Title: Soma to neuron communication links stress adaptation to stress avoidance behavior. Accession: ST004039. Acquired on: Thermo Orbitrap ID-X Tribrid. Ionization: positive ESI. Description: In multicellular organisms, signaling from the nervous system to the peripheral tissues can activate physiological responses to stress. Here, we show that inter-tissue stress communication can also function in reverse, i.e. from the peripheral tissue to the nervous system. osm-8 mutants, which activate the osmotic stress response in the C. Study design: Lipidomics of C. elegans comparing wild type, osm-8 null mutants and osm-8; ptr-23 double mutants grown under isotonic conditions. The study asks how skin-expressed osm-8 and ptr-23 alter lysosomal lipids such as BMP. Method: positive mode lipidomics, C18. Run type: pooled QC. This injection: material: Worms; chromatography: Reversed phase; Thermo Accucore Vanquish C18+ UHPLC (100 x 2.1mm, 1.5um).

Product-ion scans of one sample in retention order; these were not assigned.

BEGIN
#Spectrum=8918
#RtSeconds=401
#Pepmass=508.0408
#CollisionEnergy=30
mz:60.9660 int:95
mz:312.2930 int:91
mz:390.2886 int:89
mz:391.7511 int:100
END

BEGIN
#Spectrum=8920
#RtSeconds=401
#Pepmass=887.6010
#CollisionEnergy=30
mz:102.0829 int:10
mz:184.0725 int:100
mz:185.0771 int:24
mz:448.5446 int:10
END

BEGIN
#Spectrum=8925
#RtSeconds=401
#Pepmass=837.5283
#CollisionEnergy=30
mz:124.9997 int:3
mz:146.9815 int:10
mz:184.0731 int:100
mz:185.0771 int:5
mz:524.3138 int:12
mz:525.3110 int:2
mz:654.4698 int:2
mz:665.4541 int:12
mz:666.4569 int:6
mz:789.4411 int:3
END

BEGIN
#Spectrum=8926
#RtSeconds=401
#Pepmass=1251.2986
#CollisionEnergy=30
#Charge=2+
mz:184.0730 int:100
mz:326.3138 int:6
mz:363.7662 int:6
mz:524.3116 int:34
mz:525.3130 int:10
mz:607.0182 int:7
mz:665.4521 int:40
mz:666.4515 int:28
mz:667.4551 int:12
mz:789.4429 int:14
mz:790.4506 int:6
mz:848.5155 int:23
mz:849.5225 int:20
mz:1208.0238 int:8
END

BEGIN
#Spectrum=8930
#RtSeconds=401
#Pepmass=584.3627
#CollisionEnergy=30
mz:84.0808 int:44
mz:89.0599 int:47
mz:120.0574 int:100
mz:123.1169 int:72
mz:133.0857 int:45
mz:202.1080 int:43
mz:216.1213 int:55
mz:260.8063 int:29
mz:284.1852 int:36
mz:284.6861 int:34
mz:429.6904 int:30
mz:567.3688 int:39
END

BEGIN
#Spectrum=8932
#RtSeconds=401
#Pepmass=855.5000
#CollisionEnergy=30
mz:184.0731 int:100
mz:185.0762 int:13
mz:269.9637 int:2
mz:410.8557 int:3
mz:524.3161 int:13
mz:525.3173 int:6
mz:821.5766 int:3
END

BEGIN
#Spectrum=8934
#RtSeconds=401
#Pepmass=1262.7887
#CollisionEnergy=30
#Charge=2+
mz:322.1689 int:14
mz:395.4485 int:15
mz:665.4546 int:79
mz:666.4582 int:100
mz:667.4619 int:18
mz:789.4391 int:26
mz:790.4509 int:33
mz:791.4579 int:16
mz:848.5183 int:34
mz:849.5240 int:37
mz:850.5263 int:18
mz:1198.7549 int:13
mz:1396.4967 int:14
mz:2331.8477 int:16
END

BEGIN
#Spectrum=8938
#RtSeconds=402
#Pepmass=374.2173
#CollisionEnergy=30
mz:69.0367 int:52
mz:88.1124 int:100
mz:93.0101 int:57
mz:155.8608 int:56
mz:233.2650 int:70
END

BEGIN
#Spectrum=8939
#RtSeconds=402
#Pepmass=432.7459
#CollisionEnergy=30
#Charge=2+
mz:92.9689 int:25
mz:103.8667 int:27
mz:113.0595 int:35
mz:119.0858 int:33
mz:159.0644 int:33
mz:341.1798 int:100
mz:343.2899 int:28
mz:631.5948 int:28
END

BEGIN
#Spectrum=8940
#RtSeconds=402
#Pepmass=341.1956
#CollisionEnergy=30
mz:59.9597 int:100
mz:76.9761 int:89
mz:115.0774 int:95
mz:129.9237 int:96
END

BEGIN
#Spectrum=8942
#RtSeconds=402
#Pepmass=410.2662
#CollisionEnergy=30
mz:65.8968 int:100
mz:256.2214 int:78
mz:380.4257 int:78
END

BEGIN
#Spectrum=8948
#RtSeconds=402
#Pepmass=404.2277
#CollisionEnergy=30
mz:62.9330 int:49
mz:88.1119 int:100
mz:115.0345 int:54
mz:251.8136 int:57
END
